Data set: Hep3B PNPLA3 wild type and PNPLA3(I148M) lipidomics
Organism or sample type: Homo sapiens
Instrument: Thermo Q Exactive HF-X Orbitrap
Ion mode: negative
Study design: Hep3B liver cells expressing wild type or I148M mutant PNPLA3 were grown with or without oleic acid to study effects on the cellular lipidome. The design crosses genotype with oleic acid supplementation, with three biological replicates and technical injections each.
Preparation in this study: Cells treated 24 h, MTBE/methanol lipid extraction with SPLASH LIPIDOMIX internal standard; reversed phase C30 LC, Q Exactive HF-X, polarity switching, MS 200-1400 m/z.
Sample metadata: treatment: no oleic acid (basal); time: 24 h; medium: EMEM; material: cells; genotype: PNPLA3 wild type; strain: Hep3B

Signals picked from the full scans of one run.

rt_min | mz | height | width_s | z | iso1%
0.25 | 352.8539 | 4.5e4 | 6 | - | -
0.70 | 212.8815 | 7.6e4 | 26 | - | -
0.75 | 210.8837 | 1.1e5 | 28 | - | -
0.79 | 224.8032 | 4.5e4 | 31 | - | -
0.79 | 226.8010 | 3.7e4 | 29 | - | -
0.81 | 357.0554 | 4.6e4 | 5 | - | -
0.86 | 267.0735 | 1.5e5 | 10 | 1 | 12
0.86 | 306.9190 | 9.9e4 | 4 | - | -
0.86 | 231.9919 | 8.6e4 | 7 | - | -
0.86 | 238.9314 | 8.3e4 | 4 | - | -
0.86 | 217.9761 | 8.2e4 | 6 | - | -
0.86 | 374.9065 | 5.8e4 | 5 | - | -
0.86 | 442.8937 | 5.3e4 | 5 | - | -
0.86 | 578.8690 | 5.3e4 | 7 | - | -
0.86 | 510.8813 | 5.1e4 | 7 | - | -
0.86 | 646.8564 | 4.1e4 | 6 | - | -
0.86 | 714.8440 | 3.9e4 | 7 | - | -
0.87 | 384.9353 | 2.8e5 | 7 | 1 | 9
0.87 | 328.9795 | 2.7e5 | 7 | 1 | 13
0.87 | 452.9228 | 2.1e5 | 8 | - | -
0.87 | 520.9102 | 1.9e5 | 9 | - | -
0.87 | 588.8976 | 1.8e5 | 8 | 1 | 8
0.87 | 656.8854 | 1.2e5 | 9 | - | -
0.87 | 312.0950 | 1.0e5 | 12 | 1 | 12
0.87 | 243.0620 | 7.9e4 | 10 | - | -
0.87 | 310.9309 | 7.7e4 | 9 | - | -
0.87 | 264.9345 | 5.1e4 | 5 | - | -
0.87 | 369.0439 | 4.9e4 | 8 | - | -
0.87 | 202.9284 | 4.8e4 | 6 | - | -
0.87 | 289.0676 | 4.7e4 | 11 | - | -
0.87 | 294.9531 | 4.6e4 | 8 | - | -
0.87 | 332.9218 | 4.1e4 | 6 | - | -
0.89 | 242.9433 | 1.7e5 | 16 | - | -
0.89 | 226.9657 | 1.1e5 | 9 | 1 | 10
0.89 | 298.9429 | 8.2e4 | 6 | - | -
0.89 | 724.8733 | 7.8e4 | 7 | - | -
0.89 | 792.8605 | 5.9e4 | 8 | - | -
0.89 | 860.8483 | 4.6e4 | 6 | - | -
0.90 | 248.9021 | 1.3e5 | 9 | - | -
0.92 | 222.8779 | 9.3e4 | 7 | - | -
0.94 | 251.0958 | 1.4e5 | 7 | - | -
0.94 | 238.0719 | 1.0e5 | 4 | - | -
0.94 | 287.0560 | 9.8e4 | 8 | - | -
0.94 | 220.8771 | 7.2e4 | 7 | - | -
0.94 | 219.8783 | 6.1e4 | 7 | - | -
0.94 | 216.8792 | 5.7e4 | 7 | - | -
0.94 | 257.0818 | 5.5e4 | 7 | - | -
0.94 | 227.0922 | 4.1e4 | 13 | - | -
0.95 | 379.1763 | 2.0e5 | 9 | 1 | 27
0.95 | 227.0711 | 1.5e5 | 6 | - | -
0.95 | 397.1869 | 1.5e5 | 7 | - | -
0.95 | 211.0972 | 1.4e5 | 9 | - | -
0.95 | 353.1972 | 9.4e4 | 9 | - | -
0.95 | 361.1657 | 8.4e4 | 10 | - | -
0.95 | 395.1709 | 6.5e4 | 6 | - | -
0.95 | 239.0922 | 6.3e4 | 7 | - | -
0.95 | 333.1132 | 5.8e4 | 4 | - | -
0.95 | 419.1118 | 4.8e4 | 6 | - | -
0.95 | 378.9184 | 4.6e4 | 37 | - | -
0.95 | 377.1606 | 4.4e4 | 8 | - | -
0.95 | 362.9411 | 4.3e4 | 9 | - | -
0.95 | 218.8775 | 3.7e4 | 7 | - | -
0.97 | 447.1343 | 2.9e5 | 7 | 1 | 23
0.97 | 381.1921 | 2.3e5 | 9 | 1 | 28
0.97 | 305.1183 | 1.8e5 | 8 | 1 | 24
0.97 | 214.4480 | 1.3e5 | 6 | - | -
0.97 | 345.1706 | 1.3e5 | 9 | - | -
0.97 | 305.1395 | 1.2e5 | 7 | - | -
0.97 | 411.1609 | 1.0e5 | 10 | - | -
0.97 | 323.1500 | 8.2e4 | 8 | - | -
0.97 | 369.1918 | 8.2e4 | 7 | - | -
0.97 | 543.0735 | 8.1e4 | 8 | - | -
0.97 | 380.2078 | 5.7e4 | 12 | - | -
0.97 | 413.2183 | 5.5e4 | 9 | - | -
0.97 | 643.0963 | 5.4e4 | 7 | - | -
0.97 | 427.1966 | 5.1e4 | 9 | - | -
0.97 | 483.1820 | 4.9e4 | 5 | - | -
0.97 | 331.2236 | 4.7e4 | 7 | - | -
0.97 | 367.1761 | 4.5e4 | 6 | - | -
0.97 | 353.1605 | 4.3e4 | 3 | - | -
0.97 | 277.1447 | 3.8e4 | 9 | - | -
0.98 | 242.1759 | 3.4e5 | 7 | 1 | 19
0.98 | 307.1549 | 2.0e5 | 9 | 1 | 20
0.98 | 289.1445 | 1.9e5 | 9 | - | -
0.98 | 367.2127 | 1.9e5 | 9 | - | -
0.98 | 411.2024 | 9.2e4 | 10 | - | -
0.98 | 329.2333 | 8.0e4 | 8 | - | -
0.98 | 517.2020 | 7.1e4 | 7 | - | -
0.98 | 467.1866 | 7.1e4 | 8 | - | -
0.98 | 409.1869 | 6.3e4 | 8 | - | -
0.98 | 514.8931 | 6.3e4 | 6 | - | -
0.98 | 302.8300 | 6.0e4 | 10 | - | -
0.98 | 743.1489 | 5.4e4 | 14 | - | -
0.98 | 335.1865 | 5.2e4 | 14 | - | -
0.98 | 272.3673 | 4.5e4 | 7 | - | -
0.98 | 262.0748 | 4.5e4 | 47 | - | -
0.98 | 269.7649 | 4.4e4 | 7 | - | -
0.98 | 376.0675 | 4.2e4 | 16 | - | -
0.98 | 213.0554 | 4.1e4 | 12 | - | -
0.98 | 297.1343 | 4.1e4 | 7 | - | -
